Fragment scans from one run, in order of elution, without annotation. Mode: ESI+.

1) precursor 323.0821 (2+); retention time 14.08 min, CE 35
(91.0574, 32%)
(149.0446, 46%)
(164.0099, 35%)
(167.0554, 25%)
(181.0169, 29%)
(182.0204, 56%)
(199.0274, 23%)
(221.0335, 32%)
(221.0841, 45%)
(239.0439, 24%)
(245.9817, 34%)
(262.9893, 39%)
(263.9925, 100%)
(264.9871, 22%)
(295.0530, 33%)
(296.0536, 22%)
(369.0702, 23%)
(426.0798, 39%)

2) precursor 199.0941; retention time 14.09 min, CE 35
(57.9349, 11%)
(58.9427, 32%)
(74.0966, 23%)
(75.9455, 33%)
(76.9533, 37%)
(93.9561, 10%)
(94.9639, 12%)
(104.9482, 100%)
(106.9639, 88%)
(107.9717, 8%)
(118.9638, 32%)
(120.9431, 13%)
(120.9795, 29%)
(122.9587, 12%)
(134.9588, 7%)
(138.9537, 17%)
(152.9693, 32%)
(170.9799, 9%)

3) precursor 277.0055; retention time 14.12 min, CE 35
(84.9597, 100%)
(89.0410, 27%)
(122.8848, 31%)
(149.0228, 43%)

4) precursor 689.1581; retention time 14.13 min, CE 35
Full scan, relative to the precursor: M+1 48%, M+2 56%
(184.0732, 1%)
(689.1574, 100%)

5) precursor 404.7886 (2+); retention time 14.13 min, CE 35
(173.5323, 12%)
(173.5395, 12%)
(260.6021, 10%)
(303.2167, 63%)
(304.2190, 24%)
(307.9864, 18%)
(313.2046, 11%)
(321.2270, 68%)
(322.2296, 35%)
(323.2250, 10%)
(328.9909, 13%)
(349.9956, 13%)
(351.9933, 11%)
(395.9563, 10%)
(506.3602, 100%)
(507.3632, 25%)
(707.0062, 11%)
(743.4548, 10%)

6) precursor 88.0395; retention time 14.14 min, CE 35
(53.0388, 5%)
(55.0545, 100%)
(56.0579, 22%)
(59.0494, 4%)
(70.0655, 3%)

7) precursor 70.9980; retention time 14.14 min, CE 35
(50.0359, 53%)
(54.8432, 60%)
(56.7431, 51%)
(56.9649, 100%)
(62.8314, 59%)
(64.6715, 48%)
(65.8880, 54%)
(68.3027, 53%)
(69.0228, 46%)

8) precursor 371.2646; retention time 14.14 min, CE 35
(63.9839, 15%)
(73.0469, 41%)
(91.0573, 84%)
(105.0730, 20%)
(107.0523, 17%)
(151.9868, 16%)
(164.1915, 18%)
(197.0761, 63%)
(215.0869, 100%)
(267.0450, 39%)
(268.9784, 25%)
(270.2834, 16%)
(285.0095, 37%)
(303.0212, 23%)
(311.0358, 45%)
(355.0257, 17%)
(355.0700, 46%)

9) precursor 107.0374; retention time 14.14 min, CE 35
(51.9583, 63%)
(74.1053, 70%)
(74.9309, 100%)
(91.0543, 90%)
(95.0490, 72%)

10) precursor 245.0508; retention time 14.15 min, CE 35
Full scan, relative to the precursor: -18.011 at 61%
(60.9116, 55%)
(84.9599, 63%)
(85.1118, 60%)
(99.0440, 100%)

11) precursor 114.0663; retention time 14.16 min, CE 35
(60.0754, 19%)
(114.0662, 100%)

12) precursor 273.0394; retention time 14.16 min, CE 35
(57.3546, 75%)
(62.3509, 75%)
(65.1095, 80%)
(70.8181, 64%)
(71.9019, 72%)
(81.1379, 94%)
(102.3598, 85%)
(126.0368, 78%)
(148.3495, 85%)
(173.5328, 100%)
(206.3078, 94%)

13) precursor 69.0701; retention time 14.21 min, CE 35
(65.3148, 76%)
(65.3935, 100%)

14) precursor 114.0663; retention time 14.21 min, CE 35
(101.0574, 31%)
(107.9492, 29%)
(114.0662, 100%)

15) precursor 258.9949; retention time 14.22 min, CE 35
(141.1409, 34%)
(153.0030, 44%)
(161.1625, 38%)
(167.0190, 76%)
(171.0141, 38%)
(185.0295, 100%)
(197.0304, 38%)
(201.0244, 36%)
(215.0399, 92%)

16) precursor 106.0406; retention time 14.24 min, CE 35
(70.0655, 100%)
(88.0510, 27%)
(88.0761, 68%)

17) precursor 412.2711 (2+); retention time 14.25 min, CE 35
(91.0542, 10%)
(124.9996, 6%)
(163.0152, 9%)
(300.1953, 4%)
(319.1942, 100%)
(320.1978, 8%)
(320.2584, 18%)
(337.2047, 32%)
(341.2361, 5%)
(345.2097, 18%)
(346.2126, 6%)
(447.2868, 4%)
(478.3290, 15%)
(479.3324, 4%)
(502.3289, 6%)
(504.3443, 12%)
(505.3480, 6%)
(506.3602, 61%)

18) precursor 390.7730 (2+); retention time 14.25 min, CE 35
(86.0965, 30%)
(149.0231, 92%)
(150.0263, 17%)
(246.9408, 10%)
(321.2273, 48%)
(322.2295, 76%)
(323.2258, 43%)
(335.2431, 22%)
(336.2458, 18%)
(340.2387, 12%)
(351.9010, 10%)
(365.3337, 12%)
(392.3310, 77%)
(478.3288, 100%)
(479.3323, 61%)
(480.3336, 20%)
(658.7218, 10%)
(767.4259, 11%)

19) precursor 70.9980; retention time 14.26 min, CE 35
(55.4697, 39%)
(56.5765, 41%)
(56.9649, 100%)
(64.0208, 45%)
(66.6010, 48%)

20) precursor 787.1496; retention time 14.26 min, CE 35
(86.0966, 9%)
(124.9998, 9%)
(184.0734, 100%)
(185.0765, 5%)

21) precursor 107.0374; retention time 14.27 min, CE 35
(74.9310, 98%)
(79.0543, 60%)
(91.0542, 100%)
(95.0491, 79%)

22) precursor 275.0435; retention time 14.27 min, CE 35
(56.0495, 40%)
(56.9650, 90%)
(60.0810, 71%)
(75.0459, 51%)
(84.9600, 92%)
(139.0073, 90%)
(157.0174, 100%)
(178.1933, 51%)
(182.9028, 67%)
(183.0504, 86%)
(199.0276, 43%)

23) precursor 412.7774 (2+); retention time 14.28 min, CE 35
(124.9996, 14%)
(163.0153, 13%)
(173.5359, 7%)
(319.1941, 100%)
(320.1975, 81%)
(321.2090, 36%)
(323.2253, 6%)
(337.2046, 34%)
(338.2081, 26%)
(339.2197, 17%)
(341.2353, 6%)
(414.3215, 12%)
(447.2865, 8%)
(448.2906, 7%)
(478.3282, 8%)
(506.3599, 82%)
(507.3634, 79%)
(508.3657, 18%)

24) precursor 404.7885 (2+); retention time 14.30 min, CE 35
(157.0172, 18%)
(171.0336, 13%)
(232.9469, 14%)
(295.1948, 31%)
(298.9812, 15%)
(303.2170, 55%)
(304.2201, 29%)
(307.9864, 25%)
(313.2050, 58%)
(319.1932, 19%)
(321.2272, 100%)
(322.2297, 33%)
(323.2257, 20%)
(330.9638, 21%)
(478.3311, 23%)
(506.3600, 90%)
(507.3638, 40%)
(658.6215, 14%)

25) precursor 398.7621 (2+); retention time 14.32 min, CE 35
(86.0966, 36%)
(124.9998, 15%)
(163.0155, 21%)
(319.1946, 22%)
(320.1976, 29%)
(323.1868, 16%)
(337.2047, 75%)
(338.2083, 91%)
(339.2127, 34%)
(341.1975, 39%)
(351.2201, 21%)
(352.2237, 27%)
(355.2135, 15%)
(419.2556, 11%)
(478.3288, 100%)
(479.3318, 90%)
(480.3347, 77%)
(481.3374, 14%)

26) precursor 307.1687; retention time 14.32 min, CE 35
(60.0808, 100%)
(84.9597, 48%)
(158.9277, 35%)
(165.0396, 20%)
(176.9380, 8%)
(183.0499, 51%)
(186.9223, 10%)
(186.9686, 6%)
(197.0654, 14%)
(204.9335, 10%)
(214.9176, 24%)
(229.0020, 8%)
(229.1115, 6%)
(232.9280, 14%)
(247.0116, 14%)
(247.1213, 17%)
(261.0277, 18%)
(279.0384, 7%)

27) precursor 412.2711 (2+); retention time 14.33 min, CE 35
(124.9997, 9%)
(163.0155, 11%)
(184.0731, 4%)
(319.1947, 38%)
(337.2053, 100%)
(338.2086, 8%)
(339.2204, 7%)
(341.2363, 6%)
(345.2101, 26%)
(346.2134, 7%)
(351.2208, 29%)
(447.2872, 5%)
(478.3297, 18%)
(479.3331, 6%)
(502.3298, 7%)
(504.3454, 22%)
(505.3489, 9%)
(506.3609, 72%)

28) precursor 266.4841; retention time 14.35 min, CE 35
(56.9649, 20%)
(84.9597, 100%)
(87.0805, 38%)
(88.9525, 9%)
(98.9754, 8%)
(102.9702, 12%)
(140.8950, 39%)
(158.9055, 57%)
(171.0329, 18%)
(176.9160, 37%)
(179.1043, 6%)
(188.9161, 25%)
(189.0430, 12%)
(194.9264, 9%)
(206.9268, 35%)
(209.0784, 8%)
(220.9426, 9%)
(224.9375, 5%)

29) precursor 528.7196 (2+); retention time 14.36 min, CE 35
(232.9282, 27%)
(250.9385, 77%)
(264.9543, 23%)
(328.9256, 18%)
(440.8725, 8%)
(443.1622, 14%)
(478.3290, 16%)
(481.9356, 57%)
(499.9457, 6%)
(502.3289, 26%)
(528.7197, 100%)
(575.5026, 45%)
(576.5063, 14%)
(586.2811, 7%)
(737.4426, 8%)
(796.5154, 9%)
(842.5192, 25%)
(843.5257, 9%)

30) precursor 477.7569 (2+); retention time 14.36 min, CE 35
(163.0155, 14%)
(292.9048, 33%)
(310.9152, 47%)
(319.1941, 27%)
(323.6388, 16%)
(351.9778, 28%)
(449.1524, 19%)
(453.1832, 90%)
(454.1862, 22%)
(454.7529, 15%)
(455.2552, 13%)
(471.1936, 49%)
(472.1970, 17%)
(477.7556, 100%)
(502.3288, 71%)
(503.3321, 30%)
(506.3600, 19%)
(603.5339, 15%)

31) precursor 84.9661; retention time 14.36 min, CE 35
(56.9649, 100%)
(70.9805, 5%)

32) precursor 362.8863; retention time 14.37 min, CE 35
(84.9600, 100%)
(158.9280, 24%)
(175.0283, 35%)
(176.9386, 27%)
(189.0438, 17%)
(218.9495, 18%)
(222.9436, 18%)
(232.9292, 20%)
(243.0655, 25%)
(246.9440, 20%)
(250.9391, 61%)
(264.9551, 64%)
(271.0863, 36%)
(287.0560, 31%)
(297.0656, 55%)
(311.0811, 17%)
(331.0456, 64%)
(335.0068, 16%)

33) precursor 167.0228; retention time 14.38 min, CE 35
(56.9651, 47%)
(57.9351, 29%)
(58.9429, 92%)
(70.9807, 53%)
(75.9457, 40%)
(76.9535, 64%)
(84.9601, 94%)
(88.9535, 12%)
(88.9910, 21%)
(93.9563, 11%)
(94.9641, 11%)
(102.9706, 7%)
(104.9485, 100%)
(106.9641, 66%)
(107.0013, 7%)
(120.9434, 26%)
(121.0169, 8%)
(138.9540, 13%)

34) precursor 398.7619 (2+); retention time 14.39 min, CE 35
(86.0965, 32%)
(124.9997, 15%)
(163.0154, 16%)
(319.1943, 76%)
(320.1977, 100%)
(321.2012, 31%)
(323.1872, 41%)
(337.2047, 30%)
(338.2082, 30%)
(339.2144, 13%)
(341.1975, 15%)
(369.7154, 9%)
(384.2718, 8%)
(400.3000, 9%)
(478.3290, 89%)
(479.3323, 85%)
(480.3349, 66%)
(481.3375, 13%)

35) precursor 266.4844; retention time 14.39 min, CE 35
(56.9649, 23%)
(84.9598, 100%)
(87.0805, 24%)
(102.9702, 13%)
(116.9858, 7%)
(140.8951, 17%)
(158.9055, 15%)
(176.9160, 45%)
(189.0433, 15%)
(190.9318, 15%)
(194.9266, 40%)
(206.9270, 20%)
(207.0539, 10%)
(208.9426, 14%)
(212.9373, 7%)
(221.0697, 9%)
(224.9375, 32%)
(238.9531, 15%)

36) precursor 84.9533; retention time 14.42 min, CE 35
(56.9651, 100%)
(70.9808, 23%)

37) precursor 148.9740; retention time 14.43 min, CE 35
(56.9650, 27%)
(84.9598, 100%)
(102.9704, 2%)

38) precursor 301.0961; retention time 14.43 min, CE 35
(84.9600, 100%)
(98.9756, 9%)
(102.9705, 9%)
(116.9862, 9%)
(123.0808, 10%)
(131.0017, 8%)
(139.0065, 17%)
(157.0174, 19%)
(171.0337, 9%)
(179.0386, 9%)
(182.9025, 15%)
(197.0491, 9%)
(204.8891, 8%)
(218.2310, 8%)
(222.9001, 17%)
(225.0443, 9%)
(269.1068, 19%)
(276.2419, 8%)

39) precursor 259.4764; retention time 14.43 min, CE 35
(56.9649, 52%)
(70.9806, 10%)
(84.9597, 100%)
(102.9704, 9%)
(116.9861, 10%)
(171.0139, 27%)
(175.0279, 13%)
(184.0042, 9%)
(185.0295, 38%)
(187.0089, 13%)
(191.0221, 12%)
(194.0336, 11%)
(199.0277, 12%)
(201.0242, 23%)
(201.0439, 12%)
(215.0400, 47%)
(245.0501, 14%)
(245.0690, 10%)

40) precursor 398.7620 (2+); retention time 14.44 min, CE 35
(86.0963, 36%)
(124.9995, 15%)
(163.0151, 20%)
(319.1940, 27%)
(320.1975, 29%)
(323.1870, 13%)
(337.2045, 72%)
(338.2081, 83%)
(339.2147, 33%)
(341.1973, 35%)
(351.2200, 22%)
(352.2232, 23%)
(355.2131, 12%)
(400.2995, 11%)
(478.3289, 100%)
(479.3322, 84%)
(480.3349, 80%)
(481.3376, 17%)

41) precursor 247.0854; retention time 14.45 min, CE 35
(56.9650, 9%)
(84.9599, 100%)
(102.9705, 8%)
(112.9225, 3%)
(130.9330, 11%)
(154.9075, 6%)
(158.9279, 74%)
(176.9384, 25%)
(182.9024, 21%)
(186.9227, 16%)
(194.9490, 2%)
(204.9334, 9%)
(214.9178, 19%)
(232.9283, 15%)

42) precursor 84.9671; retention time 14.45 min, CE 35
(56.9648, 100%)
(70.9805, 26%)

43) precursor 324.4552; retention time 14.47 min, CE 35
(84.9598, 70%)
(93.0368, 22%)
(147.9831, 30%)
(163.0066, 53%)
(164.0100, 39%)
(165.0224, 25%)
(165.9938, 32%)
(181.0170, 100%)
(182.0205, 69%)
(199.0273, 58%)
(200.0309, 34%)
(244.9789, 35%)
(245.9815, 45%)
(246.9749, 35%)
(262.9898, 32%)
(263.9923, 78%)
(264.9855, 59%)
(282.0031, 28%)

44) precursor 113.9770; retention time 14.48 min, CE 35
(51.9400, 82%)
(55.0544, 80%)
(56.0497, 51%)
(71.0604, 100%)
(79.0542, 45%)
(82.0288, 70%)

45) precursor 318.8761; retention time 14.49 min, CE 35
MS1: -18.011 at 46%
(70.9807, 19%)
(84.9600, 100%)
(98.9756, 22%)
(150.0074, 15%)
(157.0176, 14%)
(157.0651, 14%)
(163.0067, 15%)
(181.0177, 20%)
(185.0604, 16%)
(193.0285, 13%)
(199.0282, 14%)
(211.0399, 42%)
(229.0502, 65%)
(247.0602, 17%)
(255.0536, 14%)
(273.0403, 75%)
(273.0649, 13%)
(287.0807, 18%)

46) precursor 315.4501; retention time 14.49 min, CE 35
(65.0234, 7%)
(84.9597, 100%)
(96.9212, 8%)
(98.9753, 24%)
(139.0065, 8%)
(154.9073, 25%)
(157.0171, 14%)
(158.9276, 12%)
(169.9132, 9%)
(182.9020, 38%)
(196.9181, 9%)
(214.0400, 12%)
(236.9206, 11%)
(293.1459, 10%)

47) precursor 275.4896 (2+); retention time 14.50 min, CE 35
(72.4641, 15%)
(84.9598, 100%)
(112.1185, 15%)
(116.9869, 21%)
(138.6866, 16%)
(157.1069, 16%)
(158.0135, 58%)
(185.2482, 18%)
(212.4738, 26%)
(217.9190, 33%)
(239.4789, 36%)
(246.4867, 23%)
(325.4205, 16%)
(344.7272, 19%)
(361.3854, 16%)
(371.6495, 16%)
(480.8926, 18%)
(513.6191, 18%)

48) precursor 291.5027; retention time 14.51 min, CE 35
(84.9598, 58%)
(116.9858, 6%)
(165.9937, 19%)
(181.0172, 27%)
(183.0328, 12%)
(184.0042, 39%)
(198.0199, 11%)
(199.0278, 100%)
(200.0313, 9%)
(201.0435, 39%)
(202.0149, 15%)
(213.0436, 30%)
(215.0594, 11%)
(217.0385, 42%)
(230.9567, 15%)
(231.0540, 18%)
(262.9897, 24%)
(281.0006, 49%)

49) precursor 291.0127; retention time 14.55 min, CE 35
(84.9599, 100%)
(165.9939, 9%)
(181.0173, 15%)
(184.0043, 19%)
(199.0278, 68%)
(201.0435, 25%)
(202.0149, 8%)
(212.9464, 13%)
(213.0436, 16%)
(215.0592, 9%)
(217.0385, 24%)
(219.0275, 15%)
(230.9569, 52%)
(231.0545, 10%)
(244.9725, 15%)
(247.0223, 12%)
(262.9897, 12%)
(281.0005, 29%)

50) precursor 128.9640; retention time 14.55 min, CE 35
(60.9865, 4%)
(70.0652, 2%)
(78.9971, 5%)
(80.9928, 6%)
(84.0683, 2%)
(95.0084, 10%)
(97.0041, 6%)
(97.0077, 4%)
(99.0033, 12%)
(113.0189, 28%)
(115.0145, 100%)
(127.0345, 16%)

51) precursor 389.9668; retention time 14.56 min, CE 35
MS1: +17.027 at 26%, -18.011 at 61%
(66.0339, 30%)
(88.9408, 26%)
(139.1147, 26%)
(158.0135, 43%)
(180.1185, 29%)
(182.9023, 32%)
(256.7372, 32%)
(299.9711, 44%)
(329.9984, 41%)
(345.9810, 100%)

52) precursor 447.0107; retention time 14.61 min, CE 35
(84.0445, 8%)
(221.9837, 17%)
(232.9991, 15%)
(233.9835, 7%)
(235.9990, 12%)
(244.9998, 23%)
(247.0155, 23%)
(259.0155, 10%)
(261.0311, 39%)
(273.0310, 9%)
(275.0475, 15%)
(287.0108, 21%)
(331.0006, 12%)
(344.9980, 7%)
(349.0111, 7%)
(372.9944, 14%)
(432.9961, 100%)
(447.0115, 33%)

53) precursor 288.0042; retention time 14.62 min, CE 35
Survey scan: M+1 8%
(83.9269, 33%)
(84.9598, 51%)
(88.0758, 66%)
(98.9765, 56%)
(100.9924, 53%)
(102.9710, 36%)
(106.0866, 42%)
(114.9717, 49%)
(116.9871, 100%)
(117.9876, 51%)
(143.9980, 53%)
(145.0011, 56%)
(146.0131, 38%)
(162.9925, 32%)
(171.9928, 92%)
(172.9959, 50%)
(180.0107, 33%)
(201.0279, 47%)

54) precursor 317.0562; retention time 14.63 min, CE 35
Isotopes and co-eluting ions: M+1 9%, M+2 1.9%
(96.9813, 18%)
(112.9761, 9%)
(114.9917, 21%)
(123.9917, 12%)
(142.0028, 16%)
(144.0187, 14%)
(154.0188, 9%)
(169.9975, 44%)
(170.0591, 9%)
(170.9141, 8%)
(198.0287, 37%)
(216.0388, 8%)
(231.0556, 36%)
(232.0588, 100%)
(242.0182, 17%)
(244.0590, 10%)
(289.0595, 8%)
(290.0644, 60%)

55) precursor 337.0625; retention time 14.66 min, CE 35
(317.0557, 100%)

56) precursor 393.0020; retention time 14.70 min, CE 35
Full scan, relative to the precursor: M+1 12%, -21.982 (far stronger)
(65.9902, 5%)
(68.9251, 5%)
(73.0152, 4%)
(100.8889, 5%)
(148.0235, 5%)
(219.0585, 31%)
(237.0688, 17%)
(245.0374, 62%)
(263.0479, 51%)
(271.0177, 13%)
(289.0276, 61%)
(307.0361, 5%)
(315.0067, 100%)
(316.1346, 4%)
(333.0175, 6%)
(354.9743, 5%)
(358.9962, 76%)

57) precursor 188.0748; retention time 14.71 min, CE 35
(56.0496, 9%)
(70.0653, 6%)
(71.0686, 10%)
(83.0606, 6%)
(96.9370, 5%)
(97.0760, 13%)
(98.0734, 6%)
(98.0795, 17%)
(102.0548, 6%)
(143.0770, 10%)
(152.0081, 5%)
(188.0747, 100%)

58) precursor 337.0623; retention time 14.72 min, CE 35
(267.0452, 3%)
(311.0349, 4%)
(317.0558, 100%)

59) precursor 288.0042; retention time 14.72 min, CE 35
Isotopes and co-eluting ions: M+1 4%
(57.0701, 42%)
(82.9454, 26%)
(98.9766, 74%)
(99.0918, 36%)
(106.0863, 42%)
(114.9717, 71%)
(116.9871, 100%)
(119.0855, 41%)
(143.9979, 64%)
(171.9926, 53%)
(172.9963, 65%)
(207.7832, 30%)

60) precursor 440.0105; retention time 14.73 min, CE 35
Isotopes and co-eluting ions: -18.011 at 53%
(91.0296, 17%)
(240.9870, 65%)
(248.9915, 24%)
(276.9983, 100%)
(277.9955, 21%)
(282.9975, 32%)
(326.9876, 54%)
(357.9576, 23%)
(359.2222, 17%)
(364.9970, 51%)
(368.9964, 19%)
(374.0914, 18%)
(405.2610, 19%)
(407.2273, 17%)
(412.9880, 73%)

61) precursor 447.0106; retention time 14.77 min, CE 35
(217.9178, 17%)
(235.9297, 20%)
(247.0146, 12%)
(249.9444, 39%)
(276.9557, 15%)
(288.9328, 15%)
(289.9875, 19%)
(307.9989, 15%)
(313.9870, 39%)
(316.9511, 22%)
(331.9974, 48%)
(357.9777, 21%)
(375.9867, 25%)
(378.0025, 86%)
(393.9982, 100%)
(403.9827, 29%)
(408.0145, 19%)
(433.9972, 42%)

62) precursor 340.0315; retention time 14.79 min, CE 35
(69.0696, 31%)
(106.9377, 33%)
(187.0015, 39%)
(199.0481, 60%)
(225.0547, 80%)
(226.0608, 35%)
(231.9466, 35%)
(233.0423, 50%)
(243.0644, 43%)
(287.0551, 100%)
(301.1712, 40%)
(331.0442, 79%)

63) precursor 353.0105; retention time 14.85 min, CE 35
(112.0995, 48%)
(121.9730, 22%)
(134.8969, 22%)
(144.9890, 28%)
(162.9999, 47%)
(178.0233, 33%)
(190.9945, 33%)
(195.0813, 27%)
(203.0420, 59%)
(211.9682, 47%)
(219.0264, 69%)
(237.0368, 78%)
(265.0316, 44%)
(280.7620, 21%)
(309.0053, 22%)
(309.0226, 100%)
(339.9883, 21%)
(353.0119, 92%)

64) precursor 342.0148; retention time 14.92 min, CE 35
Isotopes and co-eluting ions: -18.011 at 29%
(75.0261, 6%)
(82.0890, 6%)
(84.0770, 6%)
(93.0366, 10%)
(105.8939, 6%)
(129.0239, 13%)
(156.9826, 8%)
(168.0350, 18%)
(173.0138, 13%)
(184.0660, 30%)
(202.0767, 8%)
(212.0242, 7%)
(228.0559, 88%)
(254.0352, 20%)
(263.9506, 7%)
(272.0449, 6%)
(298.0250, 20%)
(342.0147, 100%)

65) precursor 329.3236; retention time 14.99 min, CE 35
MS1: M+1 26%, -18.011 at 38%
(61.0105, 34%)
(73.0470, 23%)
(75.0262, 65%)
(77.0057, 14%)
(77.0418, 69%)
(79.0211, 27%)
(89.0800, 10%)
(91.0575, 99%)
(93.0367, 100%)
(95.0160, 20%)
(97.1012, 11%)
(105.0730, 42%)
(119.0886, 15%)
(137.1535, 10%)
(227.0510, 13%)
(310.3244, 11%)
(329.3234, 40%)

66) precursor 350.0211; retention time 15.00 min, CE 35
(75.9059, 20%)
(87.0620, 21%)
(113.1029, 27%)
(113.1072, 24%)
(190.0504, 32%)
(232.0829, 16%)
(233.0445, 18%)
(234.0464, 19%)
(243.7339, 20%)
(262.0400, 31%)
(280.9899, 19%)
(306.0321, 42%)
(350.0207, 100%)

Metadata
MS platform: Thermo Orbitrap ID-X tribrid
This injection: run type: pooled QC; chromatography: Reversed phase; Thermo Accucore C18 (100 2.1mm, 2.6um); material: Blood (plasma)
Title: Metabolomics of COVID patients
Accession: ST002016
